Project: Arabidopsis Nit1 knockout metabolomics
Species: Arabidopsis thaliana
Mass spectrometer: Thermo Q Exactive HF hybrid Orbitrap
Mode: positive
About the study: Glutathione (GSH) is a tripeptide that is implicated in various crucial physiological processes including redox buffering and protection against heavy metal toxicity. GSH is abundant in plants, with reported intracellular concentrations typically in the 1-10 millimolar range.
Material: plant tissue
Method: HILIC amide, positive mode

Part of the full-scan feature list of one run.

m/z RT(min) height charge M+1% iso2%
400.146 8.33 3.8e6 - - -
307.103 8.33 3.2e6 1 14 -
69.034 8.33 3.1e6 - - -
342.140 8.33 2.9e6 - - -
99.044 8.33 2.4e6 - - -
90.036 8.33 2.4e6 - - -
109.029 8.33 1.8e6 - - -
534.203 8.33 1.4e6 - - -
90.037 8.33 1.4e6 - - -
272.126 8.33 1.4e6 - - -
274.093 8.33 1.3e6 - - -
592.209 8.33 1.3e6 - - -
580.209 8.33 1.2e6 - - -
168.066 8.33 1.2e6 - - -
231.098 8.33 1.1e6 - - -
115.039 8.33 1.1e6 - - -
271.082 8.33 1.0e6 - - -
300.129 8.33 2.7e6 1 8 -
358.135 8.33 1.7e6 - - -
265.122 8.33 1.6e6 - - -
388.182 8.33 1.5e6 - - -
284.098 8.33 1.4e6 - - -
340.124 8.35 2.7e6 1 11 -
252.145 8.35 2.2e6 1 13 -
246.145 8.35 1.8e6 - - -
174.088 8.35 5.6e6 - - -
144.066 8.35 5.2e6 1 8 -
504.193 8.35 4.1e6 1 17 -
143.154 8.35 3.9e6 1 8 -
263.124 8.35 3.7e6 1 9 -
234.098 8.35 3.5e6 - - -
209.045 8.35 1.4e6 - - -
330.140 8.35 1.4e6 - - -
180.066 8.35 1.1e6 - - -
487.156 8.35 1.1e6 - - -
148.079 8.37 4.4e6 1 6 -
157.061 8.37 3.0e6 1 11 -
130.086 8.37 2.0e6 - - -
84.081 8.37 1.5e6 - - -
124.040 8.37 7.3e6 - - -
294.119 8.37 4.9e6 1 12 -
382.083 8.37 1.7e6 - - -
284.117 8.37 1.2e6 - - -
354.079 8.37 1.2e6 - - -
408.114 8.37 1.1e6 - - -
387.162 8.37 1.1e6 - - -
277.103 8.37 1.1e6 - - -
195.069 8.38 6.1e6 1 10 -
231.182 8.38 2.0e6 1 11 -
74.097 8.38 1.8e6 - - -
275.135 8.39 6.6e6 1 11 -
153.076 8.39 6.3e6 1 5 17
230.079 8.39 4.8e6 1 5 -
245.113 8.39 3.8e6 1 11 -
315.129 8.39 3.1e6 1 10 -
347.156 8.39 3.0e6 - - -
337.111 8.39 2.7e6 1 11 -
178.108 8.39 2.1e6 - - -
390.161 8.39 2.1e6 1 19 -
117.055 8.39 2.1e6 - - -
353.085 8.39 1.9e6 - - -
64.031 8.39 1.6e6 - - -
231.171 8.39 1.5e6 - - -
601.261 8.39 1.4e6 1 31 -
175.072 8.39 1.4e6 - - -
379.104 8.39 1.0e6 - - -
64.032 8.39 1.0e6 - - -
257.127 8.40 1.1e6 - - -
150.076 8.41 1.4e6 - - -
370.098 8.41 1.3e6 - - -
671.266 8.41 1.3e6 1 23 -
131.129 8.41 1.2e6 - - -
730.168 8.41 1.2e6 - - -
62.060 8.41 1.0e6 - - -
173.092 8.42 5.9e6 1 11 -
128.071 8.42 4.1e6 - - -
192.100 8.42 2.6e6 - - -
199.189 8.42 1.1e6 - - -
84.045 8.43 3.8e6 - - -
220.129 8.43 1.1e6 - - -
213.085 8.43 1.0e6 - - -
229.059 8.43 1.3e6 - - -
84.045 8.44 7.5e6 - - -
146.142 8.44 6.9e6 1 8 -
192.087 8.44 4.9e6 - - -
114.103 8.44 2.9e6 - - -
278.117 8.44 2.6e6 1 23 -
266.124 8.44 1.8e6 - - -
74.071 8.44 1.5e6 - - -
128.118 8.45 8.9e6 1 10 -
187.108 8.45 3.7e6 - - -
72.081 8.45 2.2e6 - - -
439.219 8.45 1.1e6 - - -
180.069 8.46 5.3e6 - - -
402.248 8.46 4.3e6 - - -
132.048 8.46 1.5e6 - - -
296.066 8.47 4.9e6 - - -
280.093 8.47 4.7e6 - - -
185.032 8.47 1.8e6 - - -
455.192 8.47 1.4e6 - - -
125.000 8.49 6.1e6 - - -
184.073 8.49 4.2e6 - - -
98.984 8.49 2.5e6 - - -
64.777 8.49 2.3e6 - - -
64.778 8.49 1.5e6 - - -
247.058 8.50 7.8e6 - - -
135.081 8.50 3.5e6 - - -
256.974 8.50 2.9e6 - - -
263.248 8.50 2.8e6 - - -
259.254 8.50 2.8e6 - - -
253.121 8.50 2.5e6 - - -
131.047 8.50 4.2e6 - - -
149.280 8.50 3.7e6 - - -
263.252 8.50 2.9e6 - - -
253.118 8.50 2.8e6 - - -
129.643 8.50 2.0e6 - - -
102.055 8.51 7.6e6 - - -
293.146 8.51 7.4e6 - - -
393.127 8.51 7.2e6 - - -
146.586 8.51 3.9e6 - - -
130.458 8.51 1.8e6 - - -
593.416 8.51 1.8e6 - - -
131.881 8.51 1.7e6 - - -
128.257 8.51 1.1e6 - - -
135.081 8.52 6.0e6 - - -
146.588 8.52 4.8e6 - - -
147.568 8.52 4.6e6 - - -
169.058 8.52 3.4e6 - - -
144.921 8.52 3.6e6 - - -
171.077 8.53 8.8e6 - - -
129.066 8.53 3.9e6 - - -
485.162 8.53 2.9e6 - - -
280.139 8.53 2.2e6 - - -
360.141 8.53 1.7e6 - - -
102.074 8.53 1.6e6 - - -
344.091 8.53 6.3e6 - - -
356.119 8.53 3.6e6 - - -
278.117 8.55 5.4e6 - - -
323.131 8.55 4.7e6 - - -
117.030 8.55 4.5e6 - - -
258.218 8.55 3.9e6 - - -
178.059 8.55 2.4e6 - - -
353.117 8.55 1.8e6 - - -
230.187 8.56 1.8e6 - - -
147.071 8.57 7.7e6 - - -
83.060 8.57 1.5e6 - - -
107.047 8.57 1.1e6 - - -
244.130 8.58 2.1e6 - - -
212.176 8.58 1.0e6 - - -
219.098 8.58 4.8e6 - - -
133.061 8.58 4.7e6 - - -
457.112 8.58 1.5e6 - - -
172.072 8.58 1.0e6 - - -
256.130 8.59 2.4e6 - - -
346.125 8.59 1.9e6 - - -
360.151 8.59 1.0e6 - - -
261.108 8.59 1.0e6 - - -
439.132 8.60 1.1e6 - - -
305.135 8.61 5.3e6 1 9 -
199.044 8.61 3.5e6 - - -
265.103 8.61 3.5e6 1 15 -
215.018 8.61 3.1e6 - - -
288.142 8.61 3.0e6 - - -
142.098 8.61 2.4e6 - - -
242.187 8.61 2.1e6 - - -
271.152 8.61 2.0e6 - - -
118.086 8.61 2.0e6 - - -
202.126 8.61 1.5e6 - - -
375.099 8.61 1.0e6 - - -
276.186 8.62 3.8e6 - - -
138.596 8.62 2.9e6 - - -
309.116 8.63 4.8e6 - - -
133.484 8.63 1.3e6 - - -
132.640 8.63 1.3e6 - - -
70.029 8.65 6.3e6 - - -
98.024 8.65 4.6e6 - - -
134.956 8.65 2.3e6 - - -
131.205 8.65 2.1e6 - - -
99.008 8.65 1.3e6 - - -
499.136 8.65 5.7e6 1 25 -
155.043 8.65 4.8e6 - - -
150.076 8.65 3.8e6 - - -
171.017 8.65 3.0e6 - - -
157.061 8.65 2.1e6 - - -
475.178 8.65 1.8e6 - - -
421.103 8.65 1.6e6 - - -
360.141 8.65 1.3e6 - - -
130.054 8.66 5.7e6 - - -
385.129 8.66 5.2e6 - - -
171.077 8.66 3.0e6 - - -
163.072 8.66 2.8e6 - - -
365.106 8.66 1.1e6 - - -
149.058 8.67 5.4e6 - - -
279.101 8.67 4.3e6 - - -
131.034 8.67 2.9e6 - - -
153.092 8.67 1.7e6 - - -
85.029 8.68 1.9e6 - - -
87.063 8.68 1.4e6 - - -
105.074 8.68 1.3e6 - - -
280.114 8.68 1.3e6 - - -
293.117 8.68 1.2e6 - - -
145.884 8.69 1.9e6 - - -
150.286 8.69 1.8e6 - - -
218.114 8.69 2.6e6 - - -
147.566 8.69 1.3e6 - - -
144.066 8.69 1.1e6 - - -
352.118 8.69 1.1e6 - - -
162.076 8.70 8.8e6 1 6 -
124.040 8.70 5.5e6 - - -
220.082 8.70 4.9e6 - - -
180.087 8.70 4.6e6 - - -
282.119 8.70 4.6e6 - - -
228.171 8.70 2.5e6 - - -
425.204 8.70 2.0e6 - - -
322.143 8.70 1.4e6 1 28 -
293.135 8.70 1.4e6 - - -
148.557 8.70 1.4e6 - - -
264.108 8.70 1.1e6 - - -
172.145 8.71 3.0e6 - - -
296.135 8.71 1.4e6 - - -
116.071 8.71 6.4e6 - - -
132.048 8.71 1.9e6 - - -
158.093 8.71 1.7e6 - - -
74.060 8.71 1.3e6 - - -
368.734 8.71 1.2e6 - - -
128.071 8.71 1.0e6 - - -
214.059 8.72 5.9e6 1 13 -
160.074 8.72 1.6e6 - - -
177.100 8.72 6.2e6 - - -
280.085 8.72 5.1e6 1 13 -
70.065 8.72 4.0e6 - - -
229.130 8.72 3.9e6 1 9 -
114.055 8.72 2.8e6 - - -
142.098 8.72 2.3e6 - - -
133.097 8.72 2.1e6 - - -
130.098 8.72 2.1e6 - - -
256.130 8.72 1.6e6 - - -
185.165 8.72 1.3e6 - - -
321.177 8.73 6.4e6 - - -
232.202 8.73 4.5e6 - - -
198.085 8.73 4.1e6 - - -
115.087 8.73 3.6e6 - - -
218.066 8.73 1.5e6 - - -
247.177 8.73 1.4e6 - - -
441.156 8.73 1.2e6 - - -
116.071 8.74 6.2e6 1 5 -
280.144 8.74 3.0e6 2 22 -
175.119 8.74 2.1e6 - - -
261.156 8.74 1.8e6 - - -
98.060 8.74 1.7e6 - - -
148.073 8.74 1.4e6 - - -
147.149 8.74 1.0e6 - - -
315.101 8.74 1.6e6 - - -
456.163 8.74 1.3e6 - - -
302.135 8.74 1.3e6 - - -
171.149 8.76 8.4e6 1 9 -
301.170 8.76 4.9e6 1 18 -
202.167 8.76 4.6e6 - - -
275.172 8.76 2.9e6 - - -
164.092 8.76 2.9e6 - - -
189.173 8.76 2.6e6 - - -
391.160 8.76 1.4e6 - - -
232.120 8.76 1.4e6 - - -
124.087 8.77 2.1e6 - - -
277.140 8.77 1.5e6 - - -
198.097 8.77 1.4e6 - - -
198.053 8.77 1.2e6 - - -
431.120 8.77 1.6e6 - - -
389.156 8.77 1.1e6 - - -
309.130 8.78 5.7e6 1 12 -
252.108 8.78 3.5e6 1 12 -
221.114 8.78 3.0e6 - - -
234.098 8.78 1.6e6 - - -
280.103 8.78 1.1e6 - - -
337.161 8.78 1.1e6 - - -
72.081 8.79 3.7e6 - - -
204.148 8.79 1.7e6 - - -
146.165 8.79 1.6e6 - - -
73.084 8.81 1.2e6 - - -
524.522 8.81 8.2e6 - - -
97.076 8.81 7.1e6 - - -
131.542 8.81 5.7e6 - - -
130.718 8.81 5.4e6 - - -
577.469 8.81 1.7e6 - - -
132.400 8.81 1.3e6 - - -
129.877 8.81 1.3e6 - - -
130.319 8.81 1.2e6 - - -
615.242 8.82 6.6e6 1 22 -
129.314 8.82 5.6e6 - - -
130.716 8.82 2.9e6 - - -
132.983 8.83 5.7e6 - - -
115.100 8.83 3.0e6 - - -
189.173 8.83 2.5e6 - - -
261.252 8.84 2.5e6 - - -
246.061 8.84 2.2e6 - - -
433.265 8.84 1.7e6 - - -
325.251 8.84 1.4e6 - - -
333.273 8.86 8.6e6 1 14 -
173.021 8.86 2.1e6 - - -
263.034 8.86 1.4e6 - - -
162.076 8.87 5.9e6 - - -
297.228 8.87 4.2e6 - - -
131.146 8.87 2.3e6 - - -
248.208 8.87 2.1e6 - - -
118.065 8.87 1.9e6 - - -
132.984 8.88 2.4e6 - - -
131.107 8.88 1.5e6 - - -
180.087 8.89 4.0e6 - - -
217.082 8.89 1.2e6 - - -
131.144 8.90 2.0e6 - - -
131.544 8.90 1.3e6 - - -
348.071 8.91 6.2e6 1 17 -
131.103 8.91 3.4e6 - - -
102.128 8.91 1.1e6 - - -
146.165 8.91 1.7e6 - - -
328.211 8.91 1.2e6 - - -
244.202 8.92 3.1e6 1 18 -
98.060 8.92 1.4e6 - - -
301.115 8.93 2.1e6 1 16 -
166.071 8.93 1.0e6 - - -
204.148 8.94 2.6e6 - - -
161.140 8.94 2.4e6 - - -
277.187 8.94 2.4e6 1 13 -
172.072 8.94 1.4e6 - - -
187.144 8.94 1.3e6 - - -
183.087 8.94 1.0e6 - - -
133.061 8.95 9.1e6 - - -
337.125 8.95 8.8e6 1 14 -
170.093 8.95 5.3e6 - - -
84.045 8.95 3.6e6 - - -
615.176 8.95 1.5e6 1 32 -
409.182 8.95 1.2e6 - - -
273.120 8.95 1.0e6 - - -
286.114 8.96 2.5e6 - - -
77.021 8.96 1.3e6 - - -
289.151 8.97 7.0e6 1 12 -
116.071 8.97 3.5e6 1 8 -
353.156 8.97 2.7e6 1 13 -
330.074 8.97 1.9e6 - - -
218.114 8.97 1.7e6 - - -
175.119 8.97 1.3e6 - - -
346.048 8.97 1.2e6 - - -
288.065 8.97 1.2e6 - - -
252.108 8.97 1.2e6 1 9 -
159.077 8.97 1.2e6 - - -
129.037 8.97 1.1e6 - - -
291.119 8.98 9.1e6 1 15 -
205.082 8.98 7.3e6 1 8 -
198.089 8.98 5.9e6 1 8 -
170.058 8.98 5.4e6 1 2 -
231.098 8.98 3.7e6 1 10 -
251.070 8.98 3.1e6 1 8 -
273.109 8.98 3.0e6 1 13 -
77.281 8.98 2.4e6 - - -
90.055 8.98 2.2e6 - - -
256.130 8.98 2.2e6 1 15 -
321.130 8.98 1.8e6 1 18 -
132.048 8.98 1.7e6 - - -
156.042 8.98 1.6e6 - - -
309.151 8.98 1.5e6 - - -
77.282 8.98 1.4e6 - - -
287.135 8.98 1.3e6 - - -
425.177 8.98 1.2e6 1 17 -
325.044 8.98 2.3e6 - - -
309.113 8.98 1.3e6 - - -
168.990 8.99 1.4e6 - - -
100.076 9.00 7.5e6 - - -
118.065 9.00 1.9e6 - - -
74.097 9.00 1.7e6 - - -
301.162 9.01 2.0e6 - - -
287.183 9.01 1.3e6 - - -
309.146 9.01 1.2e6 - - -
212.105 9.01 5.6e6 - - -
339.109 9.01 2.2e6 - - -
61.022 9.01 1.3e6 - - -
199.189 9.01 1.1e6 - - -
245.090 9.01 1.1e6 - - -
385.256 9.01 1.1e6 - - -
199.132 9.03 6.5e6 2 22 -
187.071 9.03 5.3e6 1 9 -
206.152 9.04 6.0e6 2 24 -
360.151 9.04 2.7e6 - - -
353.124 9.04 3.8e6 - - -
222.030 9.04 2.4e6 - - -
206.055 9.04 2.1e6 - - -
746.236 9.04 1.6e6 - - -
550.206 9.05 2.8e6 - - -
381.156 9.05 1.8e6 - - -
189.160 9.05 1.1e6 - - -
492.196 9.06 5.7e6 - - -
91.783 9.06 2.2e6 - - -
371.242 9.06 2.0e6 - - -
91.785 9.06 1.4e6 - - -
183.387 9.06 1.7e6 - - -
184.764 9.06 1.7e6 - - -
181.062 9.06 1.6e6 - - -
187.161 9.06 1.6e6 - - -
91.058 9.07 4.0e6 - - -
86.097 9.07 2.9e6 - - -
189.173 9.07 2.3e6 - - -
